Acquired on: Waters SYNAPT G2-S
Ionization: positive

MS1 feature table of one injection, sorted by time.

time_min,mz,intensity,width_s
2.75,273.1669,1.4e3,63
2.75,306.3064,9.7e2,42
2.75,375.2147,9.7e2,50
2.75,459.4746,8.7e2,64
2.83,218.1392,3.1e3,22
2.83,114.8937,1.7e3,67
2.83,741.5289,1.7e3,55
2.83,212.2375,1.2e3,293
2.83,539.2653,1.2e3,34
2.83,704.5771,1.2e3,29
2.89,822.5222,2.8e3,21
2.89,112.8962,2.8e3,67
2.89,280.0965,2.6e3,125
2.89,370.2954,1.6e3,38
2.89,368.4246,1.2e3,59
2.89,522.2837,1.2e3,24
2.89,346.3093,1.1e3,76
2.89,306.1597,9.5e2,17
2.89,396.3103,9.1e2,21
2.98,360.2738,6.3e3,21
2.98,721.5039,5.2e3,88
2.98,538.2543,3.7e3,33
2.98,751.2302,3.6e3,59
2.98,381.2503,3.2e3,33
2.98,159.0079,2.6e3,17
2.98,143.0306,2.4e3,21
2.98,319.1147,2.3e3,33
2.98,165.1021,2.0e3,17
2.98,799.5459,1.8e3,47
2.98,409.2804,1.4e3,42
2.98,285.3340,1.3e3,71
2.98,178.1437,1.3e3,64
2.98,348.3253,1.2e3,71
2.98,514.3075,1.1e3,42
2.98,286.3097,7.8e2,21
3.04,169.1338,5.8e3,47
3.04,125.0716,1.4e3,21
3.04,430.3864,8.7e2,21
3.10,263.0958,3.4e3,21
3.10,258.2788,3.3e3,72
3.10,542.3183,2.7e3,12
3.10,785.4521,1.1e3,29
3.18,183.1132,3.8e3,21
3.18,688.1984,1.7e3,182
3.18,176.8753,1.2e3,72
3.18,139.9150,1.2e3,24
3.18,358.2605,1.2e3,29
3.18,347.1818,1.2e3,72
3.18,214.2529,1.1e3,43
3.18,144.9826,1.1e3,88
3.18,167.1545,9.9e2,38
3.24,289.0330,6.5e3,17
3.24,552.4009,3.0e3,29
3.24,799.5295,1.5e3,63
3.24,323.1957,1.5e3,24
3.24,563.2632,1.4e3,17
3.32,507.2464,4.6e3,17
3.32,547.2205,4.1e3,21
3.32,523.2220,3.8e3,26
3.32,531.2467,3.8e3,30
3.32,550.3837,3.7e3,34
3.32,322.2119,1.9e3,88
3.32,221.0844,1.3e3,160
3.32,588.3358,1.1e3,17
3.32,782.1478,1.1e3,64
3.32,562.3712,9.5e2,24
3.38,487.2786,4.8e3,17
3.38,485.2617,4.5e3,25
3.38,444.3655,3.1e3,21
3.38,501.2356,2.9e3,14
3.38,634.2494,2.3e3,17
3.38,627.4705,1.7e3,21
3.38,586.3233,1.3e3,26
3.47,548.3096,4.4e3,25
3.47,191.0225,3.9e3,12
3.47,131.0019,3.6e3,12
3.47,572.3675,2.1e3,21
3.47,693.1612,2.1e3,71
3.47,835.5960,1.8e3,92
3.47,652.1650,1.7e3,68
3.47,614.1810,1.2e3,81
3.47,158.1175,1.1e3,21
3.53,578.2344,6.2e3,21
3.53,440.3365,5.3e3,30
3.53,125.0002,5.1e3,43
3.53,429.2392,4.6e3,21
3.53,484.2481,4.0e3,21
3.53,508.3379,3.7e3,30
3.53,413.2646,3.7e3,21
3.53,574.3493,3.3e3,21
3.53,502.2574,3.0e3,21
3.53,126.0225,2.9e3,75
3.53,518.2305,2.5e3,16
3.53,258.1105,2.4e3,26
3.53,666.1388,2.3e3,63
3.53,594.3073,2.3e3,30
3.53,515.3126,2.3e3,21
3.53,227.1813,1.9e3,80
3.53,352.1576,1.7e3,25
3.53,183.1165,1.7e3,30
3.53,211.1474,1.6e3,38
3.53,208.0642,1.6e3,63
3.53,199.1479,1.5e3,37
3.53,420.2186,1.5e3,16
3.53,632.4054,1.4e3,38
3.53,293.2259,1.4e3,33
3.53,225.1625,1.3e3,30
3.53,197.1303,1.3e3,54
3.53,593.2923,1.3e3,21
3.53,619.2723,1.2e3,59
3.53,677.1849,1.2e3,35
3.53,213.1638,1.1e3,35
3.53,266.9987,9.0e2,50
3.53,294.2065,8.7e2,37
3.59,508.3731,4.7e3,21
3.59,497.3039,4.1e3,35
3.59,497.2754,3.3e3,42
3.59,584.2913,2.5e3,30
3.59,521.2710,2.4e3,21
3.59,538.3837,1.9e3,50
3.59,477.3111,1.5e3,42
3.59,538.1631,1.4e3,139
3.59,419.2560,1.2e3,33
3.59,635.2477,1.2e3,54
3.59,153.0677,1.0e3,26
3.59,335.1238,8.6e2,38
3.67,416.3359,5.9e3,33
3.67,781.1470,2.2e3,106
3.67,239.1052,1.7e3,30
3.67,608.2254,1.5e3,54
3.67,342.0190,9.7e2,47
3.67,105.9540,8.4e2,33
3.73,385.2733,6.8e3,30
3.73,508.2806,6.3e3,22
3.73,414.3202,6.0e3,30
3.73,548.2738,5.5e3,42
3.73,602.2026,4.5e3,38
3.73,586.2296,3.1e3,42
3.73,592.2528,2.9e3,63
3.73,836.5399,2.3e3,25
3.73,651.5320,1.8e3,38
3.73,688.3334,1.0e3,25
3.82,361.2732,5.7e3,35
3.82,542.2563,5.1e3,17
3.82,468.3076,5.1e3,35
3.82,562.2302,3.7e3,17
3.82,688.3456,3.1e3,21
3.82,666.1437,2.2e3,59
3.82,412.3048,2.0e3,38
3.82,481.2325,1.8e3,42
3.82,282.0511,1.5e3,152
3.82,572.3741,1.1e3,26
3.88,339.2890,6.0e3,51
3.88,599.5019,5.8e3,30
3.88,524.2737,5.6e3,42
3.88,462.2969,5.4e3,30
3.88,578.2033,4.1e3,42
3.88,521.2796,3.4e3,16
3.88,623.5026,2.8e3,30
3.88,808.5096,2.8e3,42
3.88,625.5162,2.5e3,47
3.88,812.5420,2.0e3,35
3.88,159.1169,1.1e3,71
3.96,518.2624,6.1e3,38
3.96,500.2763,5.7e3,35
3.96,612.2951,4.1e3,63
3.96,388.3045,3.5e3,33
3.96,195.1135,1.5e3,17
3.96,784.5061,1.4e3,42
3.96,551.6302,1.3e3,255
3.96,506.3124,1.0e3,33
4.02,664.3427,3.6e3,25
4.02,516.2464,3.5e3,26
4.02,644.3734,3.0e3,30
4.02,460.2816,2.7e3,35
4.02,337.2743,2.7e3,43
4.02,538.2324,2.0e3,55
4.02,549.2768,1.0e3,30
4.08,514.2297,6.6e3,25
4.08,433.2314,3.0e3,17
4.08,288.2165,2.9e3,30
4.08,282.2790,2.2e3,21
4.08,220.1333,2.0e3,21
4.08,498.2562,1.6e3,26
4.08,808.5201,1.3e3,25
4.08,782.1447,1.1e3,42
4.16,828.5487,6.4e3,17
4.16,320.9881,6.0e3,21
4.16,531.2472,5.6e3,26
4.16,548.3089,5.5e3,21
4.16,781.5532,5.5e3,21
4.16,485.2618,5.4e3,21
4.16,804.5481,5.4e3,21
4.16,547.2206,4.8e3,25
4.16,507.2470,4.4e3,21
4.16,289.0394,3.9e3,17
4.16,501.2358,3.7e3,17
4.16,848.5499,3.6e3,25
4.16,523.2203,3.6e3,21
4.16,818.5033,3.4e3,21
